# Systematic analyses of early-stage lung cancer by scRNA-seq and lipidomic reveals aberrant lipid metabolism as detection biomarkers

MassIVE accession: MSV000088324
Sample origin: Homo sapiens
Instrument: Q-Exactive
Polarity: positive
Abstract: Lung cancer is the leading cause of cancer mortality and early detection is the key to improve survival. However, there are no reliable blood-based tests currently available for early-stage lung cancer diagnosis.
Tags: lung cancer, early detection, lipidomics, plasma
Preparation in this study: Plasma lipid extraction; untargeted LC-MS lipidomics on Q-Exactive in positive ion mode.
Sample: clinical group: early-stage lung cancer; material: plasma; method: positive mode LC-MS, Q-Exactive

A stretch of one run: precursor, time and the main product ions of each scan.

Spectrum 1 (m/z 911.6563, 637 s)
- above 40% of base peak: 184.074 / 413.267 / 521.382
- 10-40%: 86.097 / 91.929 / 125.000 / 146.982 / 414.269 / 657.509
- below 10%: 91.936 / 127.112 / 273.257 / 301.141 / 355.286 / 522.388 / 647.538 / 829.264 / 853.443

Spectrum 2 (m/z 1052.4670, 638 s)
- above 40% of base peak: 184.074
- 10-40%: 86.097 / 91.933 / 125.000 / 1052.469

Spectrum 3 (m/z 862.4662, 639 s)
- above 40% of base peak: 184.074
- 10-40%: 86.097 / 862.473
- below 10%: 91.929 / 91.934 / 125.000

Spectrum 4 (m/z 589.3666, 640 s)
- above 40% of base peak: 88.113 / 521.382
- 10-40%: 89.116 / 91.931 / 522.385
- below 10%: 71.087 / 172.177 / 182.913 / 327.254 / 328.366 / 355.284 / 370.856

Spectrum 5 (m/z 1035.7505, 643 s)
- above 40% of base peak: 184.074 / 537.356
- 10-40%: 86.097 / 91.933
- below 10%: 125.000 / 131.875 / 146.982 / 317.012 / 895.696

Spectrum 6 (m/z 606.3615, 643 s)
- above 40% of base peak: 91.933 / 521.383
- 10-40%: 107.967
- below 10%: 57.071 / 60.920 / 135.900 / 199.895 / 522.385

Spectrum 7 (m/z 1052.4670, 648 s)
- above 40% of base peak: 184.074
- 10-40%: 86.097 / 91.930 / 125.000 / 1052.468
- below 10%: 100.120 / 104.108 / 150.055 / 185.078 / 628.182 / 878.016 / 999.215

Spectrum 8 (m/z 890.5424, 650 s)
- above 40% of base peak: 184.074
- 10-40%: 86.097 / 890.543
- below 10%: 91.932 / 125.000

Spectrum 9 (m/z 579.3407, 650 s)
- above 40% of base peak: 80.949
- 10-40%: 91.928 / 91.934 / 521.381
- below 10%: 513.565

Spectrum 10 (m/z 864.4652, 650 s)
- above 40% of base peak: 184.074
- 10-40%: 86.097 / 91.932 / 125.000 / 864.465
- below 10%: 60.082 / 185.077 / 235.760

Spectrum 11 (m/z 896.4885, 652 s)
- above 40% of base peak: 184.074
- 10-40%: 86.097 / 125.000
- below 10%: 91.934 / 185.078 / 896.502

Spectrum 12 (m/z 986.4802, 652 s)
- above 40% of base peak: 184.074
- 10-40%: 86.097 / 986.476
- below 10%: 91.931 / 125.000

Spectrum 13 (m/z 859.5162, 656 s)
- above 40% of base peak: 184.074
- 10-40%: 86.097 / 91.930 / 413.268 / 469.329 / 723.541
- below 10%: 89.892 / 91.935 / 125.001 / 146.983 / 293.232 / 396.431 / 457.287 / 525.362 / 540.475 / 642.965 / 664.474 / 847.261

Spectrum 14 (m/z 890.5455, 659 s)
- above 40% of base peak: 184.074
- 10-40%: 86.097 / 125.000 / 890.544

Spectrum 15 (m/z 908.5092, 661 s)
- above 40% of base peak: 184.074
- 10-40%: 86.097 / 125.000 / 908.511
- below 10%: 91.928 / 91.934 / 646.036

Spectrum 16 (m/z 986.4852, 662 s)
- above 40% of base peak: 184.074
- 10-40%: 86.097 / 125.000 / 986.490
- below 10%: 91.933 / 185.077

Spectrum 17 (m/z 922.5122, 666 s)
- above 40% of base peak: 184.074
- 10-40%: 86.097 / 125.000
- below 10%: 91.933 / 104.107 / 261.157 / 311.345 / 316.181

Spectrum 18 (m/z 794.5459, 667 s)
- above 40% of base peak: 184.074
- 10-40%: 86.097 / 91.933 / 794.542
- below 10%: 72.909 / 73.068 / 102.889 / 125.000 / 410.691

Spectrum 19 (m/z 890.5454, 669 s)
- above 40% of base peak: 184.074
- 10-40%: 86.097 / 890.543
- below 10%: 91.931 / 125.000

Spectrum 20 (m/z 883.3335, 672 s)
- above 40% of base peak: 91.930 / 184.073 / 197.073 / 217.160
- 10-40%: 161.096 / 198.076 / 199.070
- below 10%: 181.040 / 189.893 / 218.164 / 231.033 / 253.137 / 334.415 / 365.120 / 409.720 / 495.651 / 620.604 / 633.746

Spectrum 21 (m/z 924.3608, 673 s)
- above 40% of base peak: 184.074
- 10-40%: 86.097 / 125.000
- below 10%: 185.078 / 213.065 / 258.726 / 321.679 / 513.334 / 568.536 / 624.079

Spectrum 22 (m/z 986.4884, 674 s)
- above 40% of base peak: 184.074
- 10-40%: 86.097 / 125.000 / 986.489
- below 10%: 91.930 / 185.077 / 542.066

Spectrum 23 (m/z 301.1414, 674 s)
- above 40% of base peak: 301.142
- below 10%: 65.939 / 91.929 / 91.933 / 106.066 / 117.961 / 138.880 / 252.182

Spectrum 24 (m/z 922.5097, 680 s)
- above 40% of base peak: 184.074
- 10-40%: 86.097 / 125.000
- below 10%: 91.931 / 104.108 / 185.076 / 566.861 / 922.499

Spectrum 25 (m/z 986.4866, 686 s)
- above 40% of base peak: 184.074
- 10-40%: 86.097 / 125.000 / 918.471 / 986.491
- below 10%: 398.038 / 779.062 / 828.296 / 870.855 / 906.455 / 915.053

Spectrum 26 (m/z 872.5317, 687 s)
- above 40% of base peak: 184.074
- 10-40%: 86.097 / 872.543
- below 10%: 91.929 / 125.000 / 146.982 / 183.894 / 511.747 / 742.534

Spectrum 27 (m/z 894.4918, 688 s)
- above 40% of base peak: 184.074
- 10-40%: 86.097 / 125.000 / 894.495

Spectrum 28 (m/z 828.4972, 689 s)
- above 40% of base peak: 184.074
- 10-40%: 86.097 / 125.000
- below 10%: 60.082 / 146.982 / 185.077 / 756.555

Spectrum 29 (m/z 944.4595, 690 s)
- above 40% of base peak: 184.074
- 10-40%: 86.098 / 91.931
- below 10%: 125.000 / 146.982 / 218.230 / 297.774 / 303.872 / 320.728 / 336.302 / 419.038 / 444.163 / 458.303 / 705.760 / 715.585 / 862.527

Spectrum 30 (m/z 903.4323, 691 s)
- above 40% of base peak: 197.073 / 217.159
- 10-40%: 91.929 / 161.096 / 184.073
- below 10%: 253.136 / 260.165 / 375.334 / 389.654 / 426.919 / 572.459 / 697.605

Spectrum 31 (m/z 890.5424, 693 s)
- above 40% of base peak: 184.074
- 10-40%: 86.097 / 125.000 / 890.538
- below 10%: 104.108 / 548.560

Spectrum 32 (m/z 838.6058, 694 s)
- above 40% of base peak: 184.074
- 10-40%: 86.097 / 91.932 / 780.555
- below 10%: 125.000

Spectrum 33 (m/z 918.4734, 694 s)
- above 40% of base peak: 184.074
- 10-40%: 86.097 / 91.929 / 125.000 / 146.982 / 625.481 / 918.470
- below 10%: 71.074 / 91.935

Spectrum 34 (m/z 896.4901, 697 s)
- above 40% of base peak: 184.074
- 10-40%: 86.097 / 125.000 / 896.493
- below 10%: 185.077

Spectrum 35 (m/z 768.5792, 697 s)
- above 40% of base peak: 88.113
- 10-40%: 91.932 / 184.074
- below 10%: 86.097

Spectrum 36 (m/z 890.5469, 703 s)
- above 40% of base peak: 184.074
- 10-40%: 86.097 / 91.928 / 91.934 / 125.000 / 890.539
- below 10%: 176.788 / 185.077

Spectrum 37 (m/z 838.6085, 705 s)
- above 40% of base peak: 184.074
- 10-40%: 86.097 / 780.556
- below 10%: 91.933 / 125.000 / 781.560

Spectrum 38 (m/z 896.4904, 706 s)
- above 40% of base peak: 184.074
- 10-40%: 86.097 / 125.000 / 896.492
- below 10%: 185.077

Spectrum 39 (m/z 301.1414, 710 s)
- above 40% of base peak: 301.142
- below 10%: 70.885 / 91.933 / 106.066 / 164.921 / 283.172

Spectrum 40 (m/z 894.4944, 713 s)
- above 40% of base peak: 184.074
- 10-40%: 86.097 / 125.000 / 894.494
- below 10%: 91.931

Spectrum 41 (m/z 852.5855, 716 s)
- above 40% of base peak: 184.074
- 10-40%: 86.097 / 91.931
- below 10%: 125.001 / 784.581

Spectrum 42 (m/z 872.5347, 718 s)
- above 40% of base peak: 184.074
- 10-40%: 86.097 / 91.933 / 146.982 / 872.540
- below 10%: 125.000 / 178.847 / 210.991 / 325.999 / 502.338 / 504.074 / 804.550

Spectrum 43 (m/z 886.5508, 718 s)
- above 40% of base peak: 184.074
- 10-40%: 86.097 / 125.001 / 886.546
- below 10%: 146.982 / 198.090

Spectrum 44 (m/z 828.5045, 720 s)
- above 40% of base peak: 184.074
- 10-40%: 86.097 / 125.000
- below 10%: 91.930 / 146.982 / 756.556

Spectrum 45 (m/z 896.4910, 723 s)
- above 40% of base peak: 184.074
- 10-40%: 86.097 / 125.000
- below 10%: 91.934 / 185.077 / 896.489

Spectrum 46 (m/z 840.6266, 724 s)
- above 40% of base peak: 184.074
- 10-40%: 86.097 / 782.571
- below 10%: 125.000 / 185.077

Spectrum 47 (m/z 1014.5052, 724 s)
- above 40% of base peak: 184.074
- 10-40%: 86.097 / 125.000 / 1014.514
- below 10%: 185.077

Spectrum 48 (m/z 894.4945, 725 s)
- above 40% of base peak: 184.074
- 10-40%: 86.097 / 125.000 / 894.499
- below 10%: 91.928 / 91.935 / 185.078

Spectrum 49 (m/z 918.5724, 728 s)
- above 40% of base peak: 184.074
- 10-40%: 86.097 / 125.000 / 918.583

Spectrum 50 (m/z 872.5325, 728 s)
- above 40% of base peak: 184.074
- 10-40%: 86.097 / 125.000 / 872.534
- below 10%: 91.928 / 91.934 / 146.982 / 804.551

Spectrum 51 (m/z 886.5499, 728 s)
- above 40% of base peak: 184.074
- 10-40%: 86.097 / 125.001 / 886.554
- below 10%: 91.933 / 146.982 / 198.090 / 828.548

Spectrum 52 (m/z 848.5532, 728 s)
- above 40% of base peak: 86.097 / 146.982 / 184.074
- 10-40%: 91.931 / 629.513 / 848.555
- below 10%: 59.061 / 73.029 / 81.071 / 87.101 / 91.097 / 125.001 / 260.088 / 468.550 / 503.109 / 638.630 / 700.650 / 791.116

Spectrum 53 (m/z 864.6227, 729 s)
- above 40% of base peak: 184.074
- 10-40%: 86.097 / 806.572
- below 10%: 60.082 / 125.000 / 185.076

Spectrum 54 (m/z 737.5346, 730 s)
- above 40% of base peak: 184.074
- 10-40%: 86.097 / 554.474 / 737.544
- below 10%: 104.108 / 125.000

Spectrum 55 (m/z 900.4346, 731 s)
- above 40% of base peak: 184.074
- 10-40%: 86.097 / 125.000
- below 10%: 91.932 / 185.077 / 900.442

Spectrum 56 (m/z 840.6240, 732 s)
- above 40% of base peak: 184.074
- 10-40%: 86.097 / 782.569
- below 10%: 60.082 / 125.000 / 185.077

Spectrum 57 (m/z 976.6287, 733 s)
- above 40% of base peak: 184.074
- 10-40%: 86.097 / 918.576
- below 10%: 91.933 / 125.000 / 919.582

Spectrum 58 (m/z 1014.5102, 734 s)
- above 40% of base peak: 184.074
- 10-40%: 86.097 / 125.000 / 1014.512
- below 10%: 185.077 / 978.535

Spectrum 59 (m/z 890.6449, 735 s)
- above 40% of base peak: 184.074
- 10-40%: 86.097 / 125.000 / 832.586
- below 10%: 185.077 / 833.591

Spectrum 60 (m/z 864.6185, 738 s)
- above 40% of base peak: 184.074
- 10-40%: 86.097 / 806.570
- below 10%: 60.082 / 125.000 / 807.574
